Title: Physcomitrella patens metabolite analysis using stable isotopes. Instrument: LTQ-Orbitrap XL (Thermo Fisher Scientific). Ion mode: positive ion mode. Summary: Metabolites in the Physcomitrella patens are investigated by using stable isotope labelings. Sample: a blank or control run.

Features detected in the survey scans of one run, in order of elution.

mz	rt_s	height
307.999	1260	1.2e4
195.091	1260	9.6e3
265.972	1262	3.2e4
320.030	1262	5.3e3
324.201	1265	4.6e3
128.107	1265	4.4e3
534.312	1268	3.5e4
377.970	1270	4.0e3
592.390	1273	2.3e4
372.223	1273	1.9e4
195.084	1273	1.2e4
263.980	1273	4.0e3
176.972	1275	4.7e3
296.970	1278	1.0e4
227.128	1278	6.7e3
262.201	1278	4.2e3
332.206	1281	2.4e4
387.014	1281	1.3e4
232.154	1281	1.0e4
184.082	1281	4.9e3
282.227	1283	5.3e3
384.019	1283	4.2e3
129.127	1286	9.7e3
111.117	1286	9.6e3
342.212	1288	1.1e4
305.004	1288	7.0e3
578.338	1293	2.1e4
242.035	1293	1.1e4
201.112	1293	4.3e3
333.103	1293	3.9e3
230.138	1293	3.9e3
246.170	1296	1.8e4
302.160	1296	5.3e3
278.045	1299	1.9e4
357.061	1301	3.3e4
262.165	1301	2.1e4
174.953	1301	1.3e4
388.012	1301	9.9e3
152.017	1301	7.3e3
234.133	1301	6.6e3
304.212	1304	1.7e4
198.190	1304	5.3e3
330.227	1304	4.5e3
320.206	1306	1.0e4
188.127	1309	3.1e4
416.249	1309	1.6e4
368.228	1309	4.5e3
274.165	1314	6.3e3
151.042	1314	6.0e3
245.138	1314	5.5e3
188.627	1314	4.2e3
188.623	1314	4.1e3
188.622	1314	4.0e3
189.131	1316	3.3e4
283.024	1316	1.4e4
622.364	1316	1.1e4
359.058	1316	5.2e3
325.009	1316	4.3e3
352.160	1316	4.1e3
228.986	1316	3.9e3
276.217	1319	4.6e3
308.996	1324	7.6e3
150.044	1324	7.4e3
241.002	1327	5.3e3
386.238	1329	1.2e4
171.034	1329	1.0e4
402.119	1332	5.8e3
290.160	1334	1.5e4
110.522	1334	5.8e3
273.133	1334	4.9e3
190.071	1337	2.3e4
212.118	1337	4.9e3
280.212	1337	4.2e3
182.988	1337	4.1e3
460.275	1342	1.6e4
376.233	1345	2.2e4
235.153	1345	1.7e4
370.225	1345	1.4e4
343.206	1345	9.3e3
233.983	1345	8.0e3
176.032	1345	4.7e3
350.253	1345	3.9e3
276.180	1347	8.2e3
191.953	1347	7.3e3
283.043	1347	6.5e3
217.956	1347	4.7e3
178.027	1347	4.7e3
786.253	1347	4.0e3
249.970	1347	3.9e3
292.212	1355	7.8e3
578.372	1355	4.2e3
198.185	1358	6.3e3
304.017	1358	5.8e3
248.164	1358	4.0e3
260.185	1360	1.1e4
430.264	1360	9.9e3
220.110	1360	3.9e3
450.288	1365	5.0e3
401.262	1368	2.2e4
264.196	1368	8.9e3
504.301	1370	1.6e4
390.248	1370	1.1e4
464.358	1373	4.1e3
195.090	1375	9.0e3
306.191	1383	3.5e4
423.275	1383	2.4e4
278.160	1383	8.7e3
366.176	1386	2.3e4
331.138	1386	1.3e4
112.018	1386	5.6e3
169.086	1386	5.5e3
236.938	1386	4.0e3
474.290	1388	9.9e3
394.207	1388	6.6e3
110.521	1388	4.9e3
419.087	1388	4.7e3
336.238	1391	8.7e3
195.149	1394	1.6e4
288.180	1394	1.3e4
260.149	1394	4.1e3
270.042	1396	2.1e4
445.288	1396	1.8e4
548.327	1396	1.2e4
364.233	1399	2.9e4
278.196	1399	4.3e3
179.064	1401	8.4e3
364.342	1401	4.0e3
195.084	1404	1.0e4
228.986	1404	3.8e3
130.008	1406	1.1e4
213.983	1406	6.9e3
338.066	1406	4.5e3
467.301	1409	2.7e4
223.059	1411	4.4e3
110.522	1411	4.1e3
306.227	1414	1.0e4
228.196	1414	6.0e3
232.169	1414	4.7e3
336.201	1419	6.4e3
195.095	1419	4.2e3
489.314	1421	2.4e4
195.082	1421	5.0e3
365.236	1424	5.8e3
155.106	1426	6.7e3
294.154	1432	2.0e4
266.123	1432	6.8e3
388.269	1432	4.0e3
511.327	1434	2.5e4
294.191	1434	2.3e4
223.059	1434	3.9e3
358.222	1434	3.8e3
296.243	1437	2.9e4
410.301	1437	8.5e3
198.181	1437	5.2e3
223.068	1437	4.4e3
434.275	1439	9.3e3
245.138	1439	3.8e3
268.212	1442	7.5e3
578.315	1442	4.7e3
533.340	1444	2.4e4
430.243	1444	1.0e4
258.170	1444	9.6e3
213.112	1444	5.6e3
296.207	1444	4.3e3
481.400	1449	2.8e4
184.933	1452	9.1e3
231.159	1452	3.9e3
555.353	1454	2.5e4
249.169	1454	5.7e3
294.227	1459	7.4e3
577.366	1462	2.0e4
198.177	1462	5.1e3
378.212	1464	8.4e3
350.181	1464	4.3e3
287.149	1464	4.1e3
271.154	1464	3.9e3
247.201	1467	3.4e4
184.133	1467	1.6e4
290.232	1477	4.6e3
352.233	1479	2.4e4
621.393	1479	1.6e4
195.092	1479	1.1e4
223.059	1479	4.7e3
578.275	1479	4.3e3
324.201	1482	8.0e3
321.166	1482	4.5e3
578.345	1482	3.8e3
308.206	1484	9.3e3
195.084	1495	1.3e4
223.060	1495	8.3e3
448.272	1495	5.4e3
182.982	1495	4.4e3
835.238	1495	4.0e3
244.190	1505	4.0e3
195.082	1507	5.8e3
266.196	1512	7.9e3
328.915	1512	3.9e3
394.306	1515	8.7e3
364.269	1515	5.5e3
266.159	1515	5.3e3
